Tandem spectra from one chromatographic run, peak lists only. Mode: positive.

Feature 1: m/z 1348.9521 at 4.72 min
899.634 / 9999, 897.619 / 7817, 414.298 / 5932, 432.309 / 5253, 900.639 / 5205, 898.623 / 4890, 450.320 / 4160, 448.304 / 3798, 415.302 / 1717, 901.641 / 1672, 433.312 / 1595, 449.307 / 1241, 895.604 / 1228, 451.323 / 1190, 896.608 / 1097, 430.294 / 816, 446.290 / 430

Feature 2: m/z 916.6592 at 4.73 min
470.286 / 9999, 448.304 / 4968, 430.293 / 4257, 471.289 / 2634, 449.307 / 2417, 431.297 / 2101, 414.297 / 1147, 412.284 / 706, 450.310 / 612, 432.301 / 579, 465.330 / 507, 337.252 / 474, 472.293 / 443, 355.261 / 422

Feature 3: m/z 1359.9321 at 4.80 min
448.303 / 9999, 895.604 / 6078, 470.286 / 4763, 465.330 / 4714, 466.317 / 4377, 896.607 / 3523, 449.306 / 2802, 430.294 / 1828, 897.612 / 1163, 467.320 / 1099, 917.587 / 777, 471.290 / 723, 462.318 / 547, 450.308 / 518, 431.297 / 491

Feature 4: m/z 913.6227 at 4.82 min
448.304 / 9999, 430.293 / 6078, 449.307 / 2810, 412.282 / 2763, 470.286 / 2566, 431.297 / 1837, 466.315 / 1481, 337.251 / 784, 413.287 / 744, 355.261 / 657, 465.331 / 613, 414.296 / 520, 450.309 / 489, 468.271 / 427, 467.319 / 411

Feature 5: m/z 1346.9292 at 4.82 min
448.303 / 9999, 895.605 / 4506, 430.293 / 3745, 897.617 / 3659, 449.307 / 3391, 896.608 / 3156, 414.298 / 2066, 898.622 / 1926, 432.307 / 1472, 450.315 / 1286, 431.296 / 1244, 899.629 / 836, 415.301 / 620, 433.311 / 425

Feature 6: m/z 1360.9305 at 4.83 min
470.286 / 9999, 448.304 / 9023, 466.316 / 7529, 895.604 / 3818, 465.331 / 3349, 449.307 / 2783, 468.270 / 2436, 896.607 / 2250, 471.289 / 2099, 467.318 / 1950, 430.294 / 1932, 897.614 / 1346, 917.589 / 1313, 463.315 / 835, 450.313 / 684, 414.299 / 662, 898.620 / 615, 469.273 / 612, 431.297 / 580, 462.321 / 549, 446.289 / 539, 918.589 / 514

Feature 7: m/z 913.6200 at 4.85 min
448.303 / 9999, 430.293 / 7880, 470.285 / 5107, 449.307 / 3183, 431.297 / 2364, 412.283 / 1349, 468.271 / 1283, 465.330 / 1006, 414.297 / 782, 446.288 / 765, 355.260 / 754, 471.289 / 729, 337.251 / 701, 450.311 / 560, 432.300 / 523, 466.321 / 467, 413.286 / 437

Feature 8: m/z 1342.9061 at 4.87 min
448.304 / 9999, 895.605 / 5761, 430.293 / 3645, 896.609 / 3303, 897.617 / 2771, 449.307 / 2739, 432.308 / 1555, 414.298 / 1122, 898.621 / 1082, 431.296 / 1014, 450.314 / 680

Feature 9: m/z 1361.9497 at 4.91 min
448.304 / 9999, 464.335 / 5629, 470.286 / 5122, 432.308 / 4440, 430.293 / 3396, 449.307 / 3269, 465.334 / 3222, 895.604 / 2756, 897.617 / 2472, 896.608 / 1843, 412.282 / 1664, 414.298 / 1505, 898.622 / 1326, 433.312 / 1247, 471.287 / 1185, 911.637 / 1138, 431.297 / 1130, 472.301 / 1128, 428.315 / 879, 467.346 / 878, 446.324 / 858, 466.331 / 850

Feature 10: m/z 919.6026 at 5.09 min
470.286 / 9999, 471.289 / 2981, 472.300 / 2768, 414.298 / 849, 473.304 / 785, 430.293 / 486

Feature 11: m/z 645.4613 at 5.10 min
430.293 / 9999, 414.298 / 7074, 448.303 / 4526, 412.281 / 3242, 337.249 / 3066, 431.297 / 2966, 355.261 / 2815, 415.301 / 2068, 449.307 / 1490, 432.304 / 1278, 339.263 / 1268, 413.286 / 1207, 356.265 / 945, 338.256 / 861, 158.079 / 628, 321.258 / 627, 319.238 / 494, 215.181 / 445, 357.272 / 443, 161.130 / 403

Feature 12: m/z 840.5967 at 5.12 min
414.296 / 9999, 430.293 / 8110, 448.304 / 5541, 412.283 / 4128, 337.251 / 2998, 431.297 / 2539, 415.301 / 2496, 355.262 / 2156, 449.309 / 1982, 432.306 / 1745, 339.264 / 1407, 413.285 / 1214, 450.315 / 759, 158.079 / 738, 338.256 / 712, 356.261 / 637, 319.240 / 528, 321.255 / 475, 470.282 / 442, 201.163 / 419, 238.143 / 415, 416.305 / 400

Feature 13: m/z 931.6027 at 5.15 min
470.285 / 9999, 471.289 / 3098, 484.302 / 1832, 472.295 / 768, 464.282 / 727, 462.322 / 566, 430.293 / 506, 448.304 / 505, 414.299 / 471, 485.306 / 464

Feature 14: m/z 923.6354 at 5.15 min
462.319 / 9999, 470.286 / 8134, 472.300 / 5375, 448.303 / 4389, 430.291 / 4089, 471.289 / 3806, 444.308 / 3659, 414.296 / 2925, 463.324 / 2666, 337.250 / 2258, 412.281 / 1876, 355.262 / 1848, 473.304 / 1778, 426.298 / 1106, 445.312 / 959, 449.308 / 910, 431.293 / 901, 415.301 / 751, 484.304 / 608, 432.312 / 607, 338.251 / 581, 464.330 / 532

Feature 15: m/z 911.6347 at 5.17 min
462.318 / 9999, 448.304 / 5009, 430.294 / 4777, 414.299 / 3623, 444.310 / 3376, 463.323 / 3156, 355.262 / 1942, 337.251 / 1838, 412.281 / 1498, 449.309 / 1489, 431.296 / 1269, 445.310 / 1067, 415.301 / 1016, 464.329 / 859, 470.288 / 798, 432.308 / 699, 450.318 / 638, 426.298 / 595, 465.333 / 522, 339.266 / 511, 319.245 / 429, 338.253 / 413

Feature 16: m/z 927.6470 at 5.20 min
464.281 / 9999, 414.299 / 8217, 442.329 / 7607, 460.340 / 7485, 430.292 / 3708, 443.335 / 2863, 470.288 / 2411, 461.343 / 2392, 339.267 / 2365, 415.301 / 2290, 465.282 / 2066, 448.305 / 2027, 482.291 / 1916, 432.306 / 1282, 431.302 / 1245, 355.261 / 1221, 412.281 / 1052, 480.276 / 1045, 321.259 / 788, 478.351 / 784, 462.324 / 750, 484.296 / 713

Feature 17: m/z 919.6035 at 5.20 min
470.286 / 9999, 472.300 / 3442, 471.290 / 2832, 414.298 / 2250, 473.305 / 1050, 430.292 / 1007, 415.302 / 848, 432.305 / 686, 448.304 / 681, 431.297 / 450, 449.306 / 436

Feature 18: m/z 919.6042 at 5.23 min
470.286 / 9999, 472.301 / 3845, 471.289 / 2810, 414.299 / 2676, 415.303 / 1011, 473.305 / 909, 430.293 / 876, 432.308 / 681, 448.303 / 634, 431.296 / 506

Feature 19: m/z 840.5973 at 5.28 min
414.298 / 9999, 430.293 / 3940, 415.302 / 2907, 448.303 / 1739, 339.266 / 1500, 431.298 / 1431, 432.307 / 1369, 355.261 / 1318, 337.250 / 1001, 412.284 / 815, 449.306 / 630, 321.256 / 585, 158.080 / 532, 450.319 / 509, 201.162 / 449, 416.305 / 438

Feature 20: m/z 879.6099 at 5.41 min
412.282 / 9999, 430.293 / 6576, 414.298 / 5039, 337.250 / 2995, 413.284 / 2839, 431.298 / 2279, 415.301 / 1451, 448.303 / 1284, 338.256 / 1034, 355.261 / 964, 319.242 / 943, 432.307 / 925, 339.264 / 749, 449.305 / 610, 158.080 / 520

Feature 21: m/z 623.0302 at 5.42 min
540.006 / 9999, 623.033 / 8576, 477.988 / 3791, 558.016 / 2997, 475.989 / 2024, 455.983 / 1700, 393.965 / 1695, 413.976 / 1541, 415.968 / 1287, 331.949 / 1169, 541.008 / 1152, 351.961 / 717, 457.978 / 691, 289.942 / 668, 395.964 / 617, 291.935 / 591, 269.935 / 575, 353.959 / 517, 311.950 / 453, 204.972 / 421, 559.020 / 414

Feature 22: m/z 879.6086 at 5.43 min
412.284 / 9999, 430.294 / 6484, 414.298 / 5244, 337.252 / 3542, 413.286 / 2452, 431.298 / 2406, 415.300 / 1234, 319.241 / 1157, 448.304 / 1091, 338.252 / 1035, 355.263 / 945, 339.266 / 852, 432.306 / 746, 470.291 / 622, 449.307 / 492, 199.148 / 470, 158.082 / 433, 227.143 / 428, 213.164 / 401

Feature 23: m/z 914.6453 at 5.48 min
470.286 / 9999, 430.294 / 3767, 448.303 / 3669, 414.299 / 2666, 471.286 / 1672, 446.321 / 1327, 449.307 / 1177, 431.292 / 855, 428.279 / 848, 432.306 / 748, 415.304 / 718, 412.283 / 707, 472.298 / 671, 410.270 / 644, 465.332 / 523, 429.283 / 443, 450.316 / 437, 339.265 / 424, 447.325 / 410

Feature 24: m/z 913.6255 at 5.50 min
470.288 / 9999, 430.294 / 7197, 448.304 / 6708, 414.299 / 6103, 428.278 / 4978, 410.267 / 4194, 335.232 / 2658, 449.308 / 2164, 431.298 / 2025, 432.309 / 1966, 446.285 / 1804, 412.281 / 1765, 415.302 / 1727, 471.289 / 1482, 429.286 / 1385, 411.273 / 1000, 337.252 / 917, 336.238 / 912, 355.265 / 833, 447.296 / 800, 472.303 / 732, 339.267 / 721

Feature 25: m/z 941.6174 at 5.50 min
184.071 / 9999, 414.297 / 3593, 494.316 / 3401, 430.294 / 3318, 470.286 / 3178, 480.278 / 2125, 492.270 / 2112, 462.268 / 1658, 448.299 / 1637, 472.310 / 1615, 495.305 / 1290, 472.341 / 1185, 431.296 / 1151, 339.269 / 1140, 415.300 / 1079, 491.362 / 883, 412.284 / 846, 471.295 / 807, 454.328 / 705, 490.354 / 622, 321.258 / 615, 496.309 / 606

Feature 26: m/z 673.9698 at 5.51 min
414.298 / 9999, 430.293 / 8612, 412.282 / 4043, 415.302 / 3457, 448.305 / 3000, 355.262 / 2666, 337.249 / 2522, 431.298 / 2038, 339.269 / 1565, 432.304 / 1312, 413.287 / 1284, 449.308 / 1095, 158.079 / 884, 293.211 / 874, 321.253 / 829, 201.160 / 754, 356.266 / 652, 319.237 / 548, 338.249 / 547, 340.276 / 543, 311.218 / 534, 175.146 / 524

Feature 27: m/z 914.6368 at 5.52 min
470.287 / 9999, 414.298 / 4453, 430.294 / 4218, 448.306 / 3945, 471.293 / 1848, 412.282 / 1723, 428.279 / 1385, 431.299 / 1247, 415.302 / 1232, 410.268 / 1148, 449.307 / 1117, 335.234 / 802, 432.309 / 730, 355.260 / 644, 472.299 / 618, 337.250 / 586, 339.262 / 520, 446.290 / 485, 429.288 / 452, 413.288 / 417, 466.331 / 411, 465.334 / 400

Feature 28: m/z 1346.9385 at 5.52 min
448.304 / 9999, 414.300 / 7411, 430.294 / 5981, 432.307 / 4560, 449.309 / 3452, 897.618 / 3132, 415.302 / 2563, 450.318 / 2201, 898.628 / 1875, 431.294 / 1788, 879.609 / 1775, 412.285 / 1645, 433.314 / 1457, 895.607 / 1356, 880.615 / 1273, 861.601 / 1061, 896.630 / 1045, 470.289 / 967, 896.580 / 787, 452.274 / 759, 899.636 / 685, 451.331 / 648

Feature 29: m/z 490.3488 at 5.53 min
184.071 / 9999, 104.105 / 1767, 490.343 / 1162, 311.257 / 439

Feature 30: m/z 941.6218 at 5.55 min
494.322 / 9999, 184.072 / 2761, 495.325 / 2593, 104.105 / 1143, 476.310 / 579, 496.330 / 412

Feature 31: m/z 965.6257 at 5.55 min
516.304 / 9999, 457.230 / 3681, 517.306 / 2812, 518.319 / 2469, 104.105 / 2038, 184.072 / 879, 458.237 / 805, 519.324 / 663, 516.192 / 412

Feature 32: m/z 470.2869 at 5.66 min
470.287 / 9999, 414.298 / 415, 339.260 / 389, 201.160 / 377, 395.260 / 363, 414.280 / 359, 159.119 / 309, 413.253 / 305, 161.128 / 294, 187.148 / 258, 184.073 / 252, 321.257 / 251, 175.148 / 241, 415.303 / 232, 147.116 / 227, 126.023 / 227, 394.271 / 208, 213.160 / 204, 340.275 / 200, 149.131 / 196, 145.099 / 195, 460.275 / 194

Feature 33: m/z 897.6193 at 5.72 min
414.298 / 9999, 430.293 / 7978, 448.302 / 2951, 416.311 / 2903, 412.281 / 2309, 415.303 / 2245, 337.252 / 2099, 431.297 / 1760, 355.257 / 1384, 432.306 / 1362, 339.264 / 1204, 449.304 / 1082, 542.324 / 971, 417.309 / 858, 158.078 / 833, 341.282 / 645, 338.254 / 643, 450.321 / 607, 356.263 / 595, 413.286 / 532, 321.248 / 530, 483.242 / 527

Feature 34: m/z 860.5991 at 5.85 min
313.271 / 9999, 454.291 / 4711, 314.274 / 2119, 414.298 / 2031, 436.280 / 1802, 455.295 / 1105, 415.300 / 920, 282.276 / 867, 393.234 / 821, 216.061 / 668, 339.270 / 597, 518.319 / 448, 155.010 / 407

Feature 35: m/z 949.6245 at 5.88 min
496.336 / 9999, 497.342 / 3879, 184.071 / 3222, 104.104 / 1218, 498.343 / 767, 478.327 / 674

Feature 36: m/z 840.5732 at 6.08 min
544.336 / 9999, 485.262 / 7963, 104.104 / 3042, 545.338 / 2678, 486.266 / 2020, 146.981 / 506, 546.343 / 412

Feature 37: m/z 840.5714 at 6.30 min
546.351 / 9999, 487.277 / 7255, 146.980 / 3149, 547.355 / 2536, 341.304 / 1815, 488.282 / 1731, 548.357 / 491

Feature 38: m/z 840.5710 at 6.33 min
546.351 / 9999, 487.278 / 8202, 146.980 / 4643, 547.359 / 2719, 341.305 / 2651, 488.277 / 2114, 430.293 / 1094, 546.258 / 1061, 518.323 / 861, 412.279 / 834, 184.071 / 822, 459.253 / 689, 342.303 / 644, 487.156 / 550, 461.260 / 549, 337.256 / 495, 548.358 / 480, 504.304 / 460, 414.301 / 447

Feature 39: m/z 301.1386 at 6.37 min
184.073 / 9999, 216.974 / 4253, 190.961 / 4133, 228.975 / 3393, 246.987 / 2340, 210.967 / 2167, 172.952 / 2013, 167.022 / 1733, 149.011 / 1666, 104.106 / 1533, 163.015 / 1133, 192.950 / 1086, 124.995 / 1040, 244.029 / 953, 258.042 / 880, 198.962 / 846, 214.952 / 767, 213.970 / 746, 119.079 / 740, 190.919 / 666, 130.989 / 646, 251.995 / 640

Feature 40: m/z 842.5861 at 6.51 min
546.351 / 9999, 487.279 / 8110, 104.104 / 3589, 547.354 / 1980, 488.285 / 1672, 341.303 / 1171, 146.978 / 502, 184.071 / 482, 546.240 / 453

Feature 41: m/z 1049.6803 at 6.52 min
524.369 / 9999, 525.371 / 3213, 341.303 / 2854, 184.072 / 2132, 104.104 / 1003, 526.314 / 881, 421.268 / 659, 342.308 / 604, 506.360 / 565, 546.352 / 510, 508.302 / 482, 526.375 / 470

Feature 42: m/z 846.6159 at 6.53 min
546.352 / 9999, 487.278 / 8593, 104.104 / 3235, 488.283 / 2534, 547.355 / 2527, 341.304 / 1688, 184.073 / 814, 146.980 / 807, 461.265 / 668, 548.291 / 651, 548.362 / 590, 548.337 / 550

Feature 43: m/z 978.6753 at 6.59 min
546.352 / 9999, 487.278 / 3432, 104.105 / 3056, 341.301 / 2949, 547.357 / 2573, 548.298 / 1376, 342.309 / 1369, 524.370 / 1025, 532.361 / 1023, 488.275 / 909, 526.299 / 860, 508.299 / 734, 184.070 / 732, 527.317 / 652, 155.007 / 587, 421.274 / 578, 466.329 / 569, 422.282 / 544, 525.372 / 504, 173.023 / 427, 548.370 / 427, 473.302 / 422

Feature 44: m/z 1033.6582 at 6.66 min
341.302 / 9999, 342.307 / 2392, 583.324 / 1271, 155.007 / 655, 421.269 / 617, 335.073 / 527, 565.312 / 513, 317.061 / 467

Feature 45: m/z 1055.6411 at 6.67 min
623.314 / 9999, 624.323 / 2978, 341.302 / 1636, 443.256 / 1235, 342.307 / 774, 283.015 / 735, 625.320 / 619

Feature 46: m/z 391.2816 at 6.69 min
149.022 / 9999, 126.018 / 9550, 139.070 / 8799, 199.112 / 7650, 138.061 / 7547, 107.084 / 7150, 199.143 / 6649, 140.075 / 6247, 159.115 / 6247, 127.070 / 5898, 131.080 / 5751, 143.080 / 5449, 337.260 / 5151, 126.063 / 4900, 137.041 / 4848, 184.071 / 4697, 320.305 / 4697, 355.240 / 4499, 95.083 / 4300, 213.155 / 4199, 111.078 / 4149, 320.260 / 4149

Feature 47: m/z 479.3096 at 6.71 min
479.311 / 9999, 341.301 / 2690, 310.307 / 867, 184.074 / 465, 342.317 / 339, 185.130 / 300, 425.341 / 300, 339.271 / 298, 98.986 / 277, 308.314 / 269, 147.119 / 261, 477.305 / 251, 165.094 / 240, 135.113 / 238, 97.092 / 230, 240.097 / 230, 243.147 / 222, 107.067 / 217, 342.175 / 214, 166.091 / 211, 200.105 / 209, 169.095 / 206

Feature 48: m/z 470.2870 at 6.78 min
470.286 / 9999, 184.075 / 527, 413.259 / 527, 395.240 / 500, 161.131 / 423, 158.063 / 352, 135.101 / 334, 213.143 / 288, 299.221 / 285, 201.149 / 279, 175.104 / 270, 452.240 / 263, 340.267 / 257, 452.299 / 257, 153.112 / 251, 187.140 / 251, 281.230 / 251, 393.289 / 245, 225.163 / 242, 356.252 / 239, 409.325 / 239, 425.304 / 239

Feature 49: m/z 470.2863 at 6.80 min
470.288 / 9999, 149.127 / 631, 325.309 / 621, 184.068 / 595, 409.318 / 566, 395.250 / 528, 201.167 / 468, 133.097 / 380, 189.167 / 380, 187.140 / 352, 175.143 / 308, 95.084 / 305, 453.309 / 290, 163.151 / 287, 414.289 / 279, 467.244 / 264, 237.155 / 253, 147.116 / 248, 435.324 / 241, 231.146 / 233, 396.263 / 230, 455.305 / 230

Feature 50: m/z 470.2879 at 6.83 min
470.288 / 9999, 199.145 / 866, 184.066 / 745, 325.310 / 745, 395.256 / 745, 433.278 / 681, 203.143 / 597, 133.099 / 560, 451.275 / 539, 414.290 / 478, 149.133 / 475, 452.270 / 470, 175.145 / 464, 325.281 / 430, 395.222 / 420, 95.084 / 406, 147.116 / 401, 201.169 / 396, 159.116 / 393, 215.145 / 388, 203.178 / 380, 145.102 / 356

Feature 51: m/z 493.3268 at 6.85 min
184.071 / 9999, 493.324 / 4055, 104.102 / 1305, 124.998 / 613, 140.065 / 580, 184.031 / 512

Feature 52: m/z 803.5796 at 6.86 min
333.237 / 9999, 493.327 / 7553, 184.071 / 7323, 494.333 / 2392, 334.244 / 1609, 377.257 / 695, 185.074 / 629, 430.296 / 599, 495.313 / 529, 366.243 / 446, 365.224 / 443, 335.246 / 418

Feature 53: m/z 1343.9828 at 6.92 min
463.318 / 9999, 464.320 / 3327, 903.655 / 1165, 904.653 / 738, 504.342 / 597, 481.319 / 441, 465.318 / 400

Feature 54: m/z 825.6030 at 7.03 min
413.303 / 9999, 414.305 / 3222, 184.071 / 1778, 277.213 / 1122, 395.288 / 617, 415.312 / 583

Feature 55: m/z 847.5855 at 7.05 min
435.284 / 9999, 453.292 / 5151, 184.072 / 4428, 436.286 / 2961, 454.300 / 1703, 476.312 / 1367, 437.298 / 749, 413.301 / 523

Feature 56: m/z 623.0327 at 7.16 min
623.029 / 9999, 540.004 / 9877, 477.986 / 4266, 558.014 / 2862, 393.967 / 2598, 475.990 / 1990, 455.985 / 1594, 415.965 / 1377, 541.010 / 1363, 331.951 / 1256, 413.986 / 1218, 289.941 / 1028, 290.926 / 804, 457.979 / 736, 478.993 / 729, 287.953 / 706, 291.937 / 701, 391.977 / 655, 283.013 / 645, 557.968 / 611, 333.949 / 606, 559.023 / 587

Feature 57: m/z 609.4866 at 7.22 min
326.212 / 9999, 325.208 / 8456, 327.218 / 1920, 305.250 / 1031, 304.259 / 1001, 149.130 / 781, 184.071 / 762, 326.160 / 719, 121.096 / 704, 221.155 / 686, 133.096 / 653, 175.144 / 613, 207.134 / 595, 147.112 / 584, 95.082 / 541, 305.201 / 519, 173.131 / 508, 341.311 / 486, 163.147 / 475, 131.081 / 457, 287.230 / 435, 194.120 / 421

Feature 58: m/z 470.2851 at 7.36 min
470.284 / 9999, 468.311 / 1077, 395.253 / 1063, 467.309 / 636, 394.274 / 568, 199.149 / 495, 149.132 / 468, 95.084 / 418, 452.333 / 400, 177.158 / 386, 184.074 / 382, 320.217 / 368, 413.262 / 350, 125.093 / 336, 225.161 / 318

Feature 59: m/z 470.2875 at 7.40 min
470.286 / 9999, 147.115 / 586, 140.062 / 582, 395.250 / 529, 467.300 / 476, 454.305 / 436, 452.271 / 406, 133.100 / 397, 266.182 / 335, 219.078 / 322, 411.314 / 313, 243.177 / 304, 367.225 / 300, 187.107 / 295, 189.098 / 295, 424.288 / 295

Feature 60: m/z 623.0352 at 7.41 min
623.032 / 9999, 540.009 / 9921, 477.990 / 5799, 558.015 / 3556, 393.973 / 2839, 455.985 / 2304, 475.988 / 2064, 413.976 / 1507, 415.975 / 1294, 540.998 / 1275, 331.949 / 1078, 351.960 / 994, 291.942 / 862, 559.023 / 803, 373.965 / 747, 290.917 / 719, 393.926 / 696, 457.982 / 679, 204.971 / 646, 289.940 / 550, 395.975 / 545, 125.986 / 533

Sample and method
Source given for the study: animalia
Mass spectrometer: maXis
Preparation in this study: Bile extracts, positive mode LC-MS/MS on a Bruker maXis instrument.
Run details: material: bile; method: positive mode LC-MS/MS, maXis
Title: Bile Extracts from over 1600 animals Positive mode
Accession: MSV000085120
